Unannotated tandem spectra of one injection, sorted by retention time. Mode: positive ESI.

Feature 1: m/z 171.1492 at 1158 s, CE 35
Peak m/z: 89.1134,153.1940,130.1512
Relative: 1000,77,37

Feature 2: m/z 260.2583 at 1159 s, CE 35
Peak m/z: 218.0924,109.1433,242.1464,241.1346,243.1458,147.0010,219.0560,219.9973,129.1094,237.2337,85.1067,215.0813,184.8962,214.1465
Relative: 1000,918,825,653,564,507,464,411,302,166,158,154,127,122

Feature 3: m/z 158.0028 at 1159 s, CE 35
Peak m/z: 117.0096,107.0428
Relative: 1000,288

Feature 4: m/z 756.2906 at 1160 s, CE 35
Peak m/z: 635.1501,738.1738,617.1945,607.2851,472.1702,710.1751,591.2375,720.2117,589.1606,728.3841,480.1624,454.2476,398.1699,497.9893
Relative: 1000,642,374,125,109,104,100,94,83,67,58,45,38,34

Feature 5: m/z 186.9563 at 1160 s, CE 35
Peak m/z: 145.9239,114.9595,125.0050,143.0991,97.0358,128.9679,164.0144,168.2143,169.0577,88.1129
Relative: 1000,317,257,205,163,93,89,54,39,31

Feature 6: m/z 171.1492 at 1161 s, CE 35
Peak m/z: 89.1124,153.1671,130.0953
Relative: 1000,73,34

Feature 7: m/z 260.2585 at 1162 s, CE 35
Peak m/z: 242.1736,241.0244,217.9474,243.0531,217.2208,146.9654,219.9597,183.1391,123.1077,188.0967,219.0425,245.8901,215.1427,129.0616
Relative: 1000,896,840,715,653,552,527,517,502,383,382,266,254,224

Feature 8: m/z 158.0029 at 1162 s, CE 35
Peak m/z: 117.0251,107.0281
Relative: 1000,297

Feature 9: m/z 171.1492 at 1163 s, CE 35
Peak m/z: 153.0565,130.0561,129.0842,143.0040,111.1308,96.9755,101.0504,135.0479,125.0905,154.0460,93.1177,150.1556,98.9289,141.1228
Relative: 1000,491,205,194,149,130,114,99,81,77,63,50,49,44

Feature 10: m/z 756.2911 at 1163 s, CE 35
Peak m/z: 635.1094,738.2280,617.1307,607.1896,472.2867,710.2243,720.1397,591.1188,480.2582,589.3531,454.2808
Relative: 1000,611,281,93,81,76,74,69,64,58,35

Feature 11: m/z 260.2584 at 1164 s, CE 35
Peak m/z: 217.0980,217.9424,241.1595,220.0753,147.0544,188.0729,228.2655,218.9835,243.2162,245.9893,123.1306,215.0795,145.1642,129.1719
Relative: 1000,592,331,300,300,291,290,258,254,168,154,133,124,103

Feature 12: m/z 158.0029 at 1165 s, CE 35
Peak m/z: 117.0320,107.0204
Relative: 1000,262

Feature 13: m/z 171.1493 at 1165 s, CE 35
Peak m/z: 130.0712,149.8648,143.1612,135.1426,129.1500,101.0740,113.1436,147.1185,92.1052,61.0843,164.0269,136.0392
Relative: 1000,686,551,366,171,153,94,78,78,69,61,31

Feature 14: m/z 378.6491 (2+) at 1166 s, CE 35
Peak m/z: 369.5877,364.6087,318.1226,244.2032
Relative: 1000,113,32,32

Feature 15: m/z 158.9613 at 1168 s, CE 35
Peak m/z: 97.0333,115.0015,118.0828,77.0799,116.9958,128.9642,141.1061,107.1104
Relative: 1000,176,117,115,111,86,38,36

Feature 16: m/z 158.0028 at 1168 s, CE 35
Peak m/z: 117.0502,106.9971
Relative: 1000,264

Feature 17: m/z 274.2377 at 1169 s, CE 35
Peak m/z: 256.2545,161.1938,242.2564,196.1106,91.0975
Relative: 1000,74,69,59,33

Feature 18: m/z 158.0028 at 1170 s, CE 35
Peak m/z: 117.0105,107.0891
Relative: 1000,307

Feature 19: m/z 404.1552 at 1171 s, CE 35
Peak m/z: 332.9183,369.0058,247.0699,351.0393,229.0668,205.0750,315.0119,189.0975,187.0914,211.1107,248.2717,231.2168,249.0970,266.0361
Relative: 1000,868,449,435,397,379,186,172,141,73,60,58,42,41

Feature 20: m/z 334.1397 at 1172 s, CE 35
Peak m/z: 205.0553,188.0997,229.1354,206.1362,189.2063,230.1017,317.1346,314.9724,316.1429
Relative: 1000,741,296,96,82,50,46,32,31

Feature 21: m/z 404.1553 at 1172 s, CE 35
Peak m/z: 332.9600,369.0181,351.0010,247.0965,229.0695,205.0763,189.0357,315.0125,187.2297,211.1833,231.1688,249.1356,248.2771,145.0978
Relative: 1000,907,489,446,406,370,211,208,129,76,57,46,45,35

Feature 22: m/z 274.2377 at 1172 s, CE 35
Peak m/z: 256.2568,186.0840,227.2758,130.1392,112.1189,228.2343,196.1462,95.1238,187.0993,242.1749,168.0935,214.0745,137.1422,105.0922
Relative: 1000,495,335,316,314,102,98,97,89,81,78,45,44,40

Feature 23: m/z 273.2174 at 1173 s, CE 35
Peak m/z: 186.1246,227.1765,130.0825,112.1054,132.1573,168.1934,255.1767,196.1523,158.0339,214.2651,172.1483
Relative: 1000,703,689,561,451,154,52,52,50,47,32

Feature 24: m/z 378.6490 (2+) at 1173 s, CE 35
Peak m/z: 369.6324
Relative: 1000

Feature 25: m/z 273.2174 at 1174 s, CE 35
Peak m/z: 186.0546,227.1758,130.0598,112.1354,256.3134,168.0788,187.0870,255.3148,196.0025,214.1565,83.0815,133.1742,87.0032
Relative: 1000,838,714,566,196,156,112,75,75,49,48,44,37

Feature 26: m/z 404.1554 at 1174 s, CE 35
Peak m/z: 332.9534,369.0984,351.0734,247.0659,229.0907,205.1924,315.0833,189.1083,368.4019,187.1277,211.1778,231.0543,248.2137,249.0533
Relative: 1000,878,494,438,391,373,227,214,141,136,92,75,62,61

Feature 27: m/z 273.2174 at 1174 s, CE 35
Peak m/z: 186.1477,86.1177,130.0729,112.0893,227.2477,132.1459,256.2373,187.2016,168.0839,131.1193,113.1187,196.0833,83.1061,214.1629
Relative: 1000,737,728,650,638,592,287,270,201,132,123,117,60,50

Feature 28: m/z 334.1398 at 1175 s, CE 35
Peak m/z: 205.0339,188.0450,230.1445,229.2104,316.1269,317.1013
Relative: 1000,676,141,52,44,44

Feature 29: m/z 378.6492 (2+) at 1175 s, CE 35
Peak m/z: 369.5903,174.1653
Relative: 1000,52

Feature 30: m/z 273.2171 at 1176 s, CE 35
Peak m/z: 186.1144,227.2804,130.0957,112.1018,168.1413,187.2253,172.1993,256.2139,214.0753
Relative: 1000,859,687,585,142,82,58,45,35

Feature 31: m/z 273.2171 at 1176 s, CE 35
Peak m/z: 186.1072,227.1923,130.0990,112.1377,132.1132,228.2009,187.1669,168.0343,214.1593,196.1060,256.2230,169.1130
Relative: 1000,738,736,675,625,211,193,158,86,61,59,37

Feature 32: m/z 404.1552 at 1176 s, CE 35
Peak m/z: 332.9880,369.0863,247.1053,351.0102,229.1280,205.0989,314.9839,189.0075,187.2070,211.1571,248.2418,265.8657,231.1225,249.0997
Relative: 1000,956,442,439,410,391,213,207,137,86,61,55,55,48

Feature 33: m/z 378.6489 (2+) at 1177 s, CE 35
Peak m/z: 369.6465,174.0972,146.1173,350.2939,220.1828
Relative: 1000,121,72,41,30

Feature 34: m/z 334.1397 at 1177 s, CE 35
Peak m/z: 205.0534,188.1061,230.1556,316.0672,317.1461,229.0618
Relative: 1000,742,163,85,42,38

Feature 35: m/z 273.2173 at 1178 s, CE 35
Peak m/z: 186.1079,227.2296,130.0889,132.1744,213.9193,187.1743,133.0326,196.0386,157.8740
Relative: 1000,743,704,596,95,60,54,47,36

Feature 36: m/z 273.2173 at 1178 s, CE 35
Peak m/z: 186.0540,86.1032,227.2241,130.1263,132.1125,187.0604,168.0942,131.1451,214.1164,196.0594,169.1443
Relative: 1000,757,719,716,606,285,152,93,75,74,52

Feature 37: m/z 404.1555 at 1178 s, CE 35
Peak m/z: 369.0175,333.1797,350.9425,247.1205,229.0407,205.1143,315.1266,189.1548,187.1441,211.1901,248.9534,231.0802,248.0930,266.1271
Relative: 1000,939,537,431,406,376,227,196,131,115,80,72,54,46

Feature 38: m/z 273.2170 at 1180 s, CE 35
Peak m/z: 186.2021,227.1704,130.0668,132.1142,168.2202,187.2068,214.1801,228.2833,196.0300,172.1995,133.1576,131.0356
Relative: 1000,804,729,724,161,105,92,91,70,46,42,38

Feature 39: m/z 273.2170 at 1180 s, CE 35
Peak m/z: 186.1257,130.1580,227.2590,112.0925,132.1314,228.2404,187.2417,167.9707,131.1047,113.1326,213.9874,195.9993,158.1224,256.2819
Relative: 1000,713,676,633,617,311,259,157,139,111,98,64,36,34

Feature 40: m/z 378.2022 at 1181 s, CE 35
Peak m/z: 174.0896,369.6582,146.1151,368.7621,350.2747,332.2478,202.1216,360.0940,192.1132,237.1067,163.1078,318.2639,198.1607,337.0306
Relative: 1000,595,532,487,329,238,215,194,170,151,113,102,100,92

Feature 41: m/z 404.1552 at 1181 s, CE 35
Peak m/z: 332.9892,369.2290,351.0576,247.0937,229.1349,205.1120,189.0961,315.0677,187.1529,394.7992,231.0211,248.9453,211.2042,248.1409
Relative: 1000,673,491,439,427,349,234,196,118,107,88,81,60,60

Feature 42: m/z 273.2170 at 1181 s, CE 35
Peak m/z: 187.1757,228.2885,132.1501,130.1057,112.1155,131.1078,186.1533,188.2122,227.2803,134.1073,257.2784,168.1238,197.1874,196.1760
Relative: 1000,764,697,505,480,461,408,381,263,250,194,155,122,94

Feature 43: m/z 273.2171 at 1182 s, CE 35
Peak m/z: 186.0583,86.1218,130.1363,112.1507,168.1547,187.1269,131.0773,172.2039,174.1856,196.1409,113.1252,214.1104,256.3042,83.0694
Relative: 1000,817,775,680,207,117,110,89,57,55,51,48,34,31

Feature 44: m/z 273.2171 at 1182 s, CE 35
Peak m/z: 186.0722,130.0660,227.2087,112.1226,132.1533,187.1521,168.1590,131.1132,214.0281,133.1134,196.0902,169.1676
Relative: 1000,705,680,667,602,250,143,100,99,82,82,31

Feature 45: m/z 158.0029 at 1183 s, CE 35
Peak m/z: 117.0146,107.0962
Relative: 1000,319

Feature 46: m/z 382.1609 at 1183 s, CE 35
Peak m/z: 338.1859,320.2403
Relative: 1000,82

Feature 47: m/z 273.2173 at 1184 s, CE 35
Peak m/z: 186.0288,227.2340,130.1346,112.0862,132.1638,168.1046,214.1165,187.1007,255.1736,196.1636,231.9072,113.1318
Relative: 1000,716,693,660,599,162,130,125,72,71,35,35

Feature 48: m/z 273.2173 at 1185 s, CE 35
Peak m/z: 186.1227,227.2477,130.0618,132.1575,187.1454,168.0501,131.0763,196.1350,113.1318,214.0644,169.1630,256.1541,215.0634,172.1900
Relative: 1000,724,687,632,443,166,163,161,155,80,76,70,58,57

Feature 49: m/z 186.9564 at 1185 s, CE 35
Peak m/z: 145.9440,115.0035,125.0860,143.1102,97.0192,163.8636,129.0369,169.1978
Relative: 1000,310,274,193,186,104,96,42

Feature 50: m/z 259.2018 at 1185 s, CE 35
Peak m/z: 100.1195
Relative: 1000

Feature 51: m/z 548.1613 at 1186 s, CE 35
Peak m/z: 395.0278,513.0538,377.1493,530.6218,282.8623,494.9268,512.3098,530.0084,282.1613,476.9446
Relative: 1000,326,239,208,119,93,61,43,38,31

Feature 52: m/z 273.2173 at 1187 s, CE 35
Peak m/z: 186.0908,227.1779,112.1257,132.0522,228.2259,196.1153,168.1672,213.9228,133.1407,173.8864,255.1895,232.0311,256.0883
Relative: 1000,707,590,529,158,97,88,61,57,56,47,35,33

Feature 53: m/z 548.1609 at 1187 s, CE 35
Peak m/z: 394.9735,513.0165,377.0756,530.6284,282.8713,494.9019,512.1031
Relative: 1000,343,229,209,118,76,31

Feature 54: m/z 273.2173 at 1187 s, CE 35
Peak m/z: 186.0841,227.2189,130.1655,112.1374,187.0634,196.0927,168.0276,213.9448,131.1712,133.0927,256.2648,172.2228,215.1389,169.2162
Relative: 1000,789,788,612,332,266,151,135,130,107,77,58,37,36

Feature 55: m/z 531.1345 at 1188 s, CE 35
Peak m/z: 395.0345,512.6187,513.2250,521.8535,456.9164,377.1750,485.7657,283.2073,493.9902,495.3300,477.0569,494.7260,503.8251,487.2107
Relative: 1000,626,608,296,151,145,92,90,78,71,65,62,61,53

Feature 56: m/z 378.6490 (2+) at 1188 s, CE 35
Peak m/z: 369.6176,364.6384,318.2123
Relative: 1000,170,59

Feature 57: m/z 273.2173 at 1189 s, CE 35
Peak m/z: 186.0973,130.1058,227.2369,112.0996,255.1448,196.1330,256.1334,214.1304,187.1549,230.9086,253.9953,232.0750,174.2176,249.8802
Relative: 1000,843,783,745,194,157,146,125,96,96,69,53,49,48

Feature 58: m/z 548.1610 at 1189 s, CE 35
Peak m/z: 395.0269,513.0490,377.1257,530.6636,282.8384,495.1175,512.4092,477.0367
Relative: 1000,297,253,230,130,97,46,36

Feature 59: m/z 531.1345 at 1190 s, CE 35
Peak m/z: 395.0305,512.7407,513.4509,476.7770,521.9013,450.0036,415.6841,502.1622,282.9771,377.0974,503.4000,517.3771,495.0579,508.3953
Relative: 1000,948,261,182,92,91,81,80,79,78,76,69,63,60

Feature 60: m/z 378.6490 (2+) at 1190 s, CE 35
Peak m/z: 369.6450,364.6625,318.1772,355.5396
Relative: 1000,243,71,31

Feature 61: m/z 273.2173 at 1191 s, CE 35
Peak m/z: 186.1362,227.2515,130.1702,112.1102,255.1104,196.1329,253.9746,168.0090,256.1599,228.1974,231.9847,214.2102,231.0412,131.1009
Relative: 1000,688,582,579,449,391,235,211,199,179,126,120,92,89

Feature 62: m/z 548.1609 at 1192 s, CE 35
Peak m/z: 395.0241,513.0167,530.6644,376.9894,282.7738,495.0449,476.9388,282.0738,529.9577
Relative: 1000,290,227,203,92,74,39,36,30

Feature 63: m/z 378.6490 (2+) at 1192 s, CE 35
Peak m/z: 369.6046,364.6820,318.2125,304.1651,355.5985
Relative: 1000,399,100,56,55

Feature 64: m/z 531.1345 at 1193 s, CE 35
Peak m/z: 512.9001,394.9794,513.5225,445.2021,517.4621,522.4891,518.5179,509.1616,503.3508,450.0555,499.7681,521.6246,502.3123,449.0544
Relative: 1000,683,145,140,133,122,115,75,72,67,62,61,56,53

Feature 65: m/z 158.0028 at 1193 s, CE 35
Peak m/z: 116.9901,107.0284
Relative: 1000,283

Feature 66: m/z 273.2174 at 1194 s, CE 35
Peak m/z: 255.0792,186.0287,227.1909,196.1656,256.0459,254.0764,228.2018,231.9333,230.9664,168.0896,173.7889,187.1970,230.0548,226.2230
Relative: 1000,822,793,699,408,406,346,299,209,163,162,125,117,105

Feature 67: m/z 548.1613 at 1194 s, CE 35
Peak m/z: 395.0590,512.9791,377.1324,530.5394,282.8050,495.0582,226.1151,511.9832
Relative: 1000,378,266,252,124,79,57,32

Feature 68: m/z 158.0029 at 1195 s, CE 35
Peak m/z: 117.0081,107.0098
Relative: 1000,261

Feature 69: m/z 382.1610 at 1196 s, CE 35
Peak m/z: 338.2227,339.2263,320.2101
Relative: 1000,162,128

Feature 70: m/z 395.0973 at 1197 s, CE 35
Peak m/z: 231.0927,147.1124,273.0617,377.1185,255.0816,248.8704,358.9395,213.0430,187.0842,127.0663,145.1138,376.3065,291.0551,189.1056
Relative: 1000,703,233,141,128,84,68,67,66,66,53,46,46,34

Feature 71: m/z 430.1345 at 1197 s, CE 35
Peak m/z: 394.9954,394.3057,411.1554,411.7693,420.9724
Relative: 1000,190,72,53,39

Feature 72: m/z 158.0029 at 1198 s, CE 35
Peak m/z: 117.0276,107.0725
Relative: 1000,278

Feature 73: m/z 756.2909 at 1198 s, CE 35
Peak m/z: 738.1653,635.1614,617.1252,720.3988,607.3135,710.3137,480.2316,472.2261,589.2222,591.1754,728.3488,519.2755,454.2071,692.2637
Relative: 1000,722,439,224,115,111,91,65,59,51,45,42,41,35

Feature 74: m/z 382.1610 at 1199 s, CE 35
Peak m/z: 338.1930,339.1994,320.1868
Relative: 1000,179,152

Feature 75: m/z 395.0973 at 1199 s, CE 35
Peak m/z: 231.0255,147.0918,273.0447,255.0961,377.1222,248.9287,213.1703,187.1928,127.0590,376.3339,358.9774,145.0208,189.0931,119.1304
Relative: 1000,767,232,167,134,91,71,66,59,59,56,53,39,32

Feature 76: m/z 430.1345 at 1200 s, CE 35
Peak m/z: 394.8477,411.4478,421.0302
Relative: 1000,92,39

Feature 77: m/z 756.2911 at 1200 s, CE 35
Peak m/z: 738.2307,635.1628,617.3572,720.2193,710.2586,607.2050,472.3753,480.0974,589.2644,728.2467,616.7365,591.2037,454.2382
Relative: 1000,539,314,179,126,123,73,67,49,46,43,33,32

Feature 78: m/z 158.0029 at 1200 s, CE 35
Peak m/z: 117.0325,107.0456
Relative: 1000,281

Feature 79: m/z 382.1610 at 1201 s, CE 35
Peak m/z: 338.2105,339.2663,320.2168,321.1716
Relative: 1000,173,160,33

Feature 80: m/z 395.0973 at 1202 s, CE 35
Peak m/z: 231.1198,147.1032,273.0555,377.0539,385.8005,255.0754,248.8921,127.1108,213.0562,187.1198,145.0272,359.0163,376.2606,189.1157
Relative: 1000,593,172,166,151,131,76,65,61,56,46,46,43,30

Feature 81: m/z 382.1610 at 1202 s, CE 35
Peak m/z: 338.2796,339.2119,320.2847,321.3044
Relative: 1000,168,160,30

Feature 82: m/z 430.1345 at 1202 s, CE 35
Peak m/z: 395.0101,394.3515,421.0983,411.3123,420.4966
Relative: 1000,396,144,92,52

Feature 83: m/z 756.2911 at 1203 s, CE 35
Peak m/z: 738.1694,635.1409,617.1754,720.2416,710.2867,607.2647,480.1501,472.1721,589.2278,728.3660,591.2610
Relative: 1000,577,340,177,118,98,80,56,55,40,33

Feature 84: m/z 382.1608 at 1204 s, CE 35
Peak m/z: 338.1846,320.2688,339.2246
Relative: 1000,181,169

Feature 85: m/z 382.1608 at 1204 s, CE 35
Peak m/z: 338.2807,320.2685,339.2396,321.2896
Relative: 1000,188,179,32

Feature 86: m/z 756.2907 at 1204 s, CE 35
Peak m/z: 738.1785,635.1055,617.3067,720.2655,607.2004,710.2800,480.1885,472.2296,589.2335,616.6906,591.1476,454.2661
Relative: 1000,652,370,142,89,87,86,76,60,41,39,30

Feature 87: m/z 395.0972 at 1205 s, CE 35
Peak m/z: 231.0669,147.1422,376.8372,385.4610,273.1967,255.2081,335.0459,386.4683,212.9884,359.1759,127.1270,203.0516,248.9802,349.2947
Relative: 1000,717,418,183,158,143,90,85,72,69,66,64,60,55

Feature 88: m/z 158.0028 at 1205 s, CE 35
Peak m/z: 117.0081,107.0106,141.1885
Relative: 1000,282,42

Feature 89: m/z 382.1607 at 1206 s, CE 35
Peak m/z: 338.2427,339.1759,320.2739,321.2704
Relative: 1000,180,164,31

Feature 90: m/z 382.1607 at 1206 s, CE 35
Peak m/z: 338.2426,339.2256,320.2527,321.2803
Relative: 1000,178,169,33

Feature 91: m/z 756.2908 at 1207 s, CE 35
Peak m/z: 738.2285,635.1920,617.1357,720.2849,710.1765,607.2151,480.2132,472.2756,589.2306,591.0401,454.1770,519.2282,498.2159,728.3038
Relative: 1000,756,427,172,132,129,101,76,70,69,46,43,36,36

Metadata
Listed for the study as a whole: Physcomitrium patens, blank sample
MS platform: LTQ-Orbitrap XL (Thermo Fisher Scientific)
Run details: tissue: gametophore; treatment: control; organism: Physcomitrium patens
Study: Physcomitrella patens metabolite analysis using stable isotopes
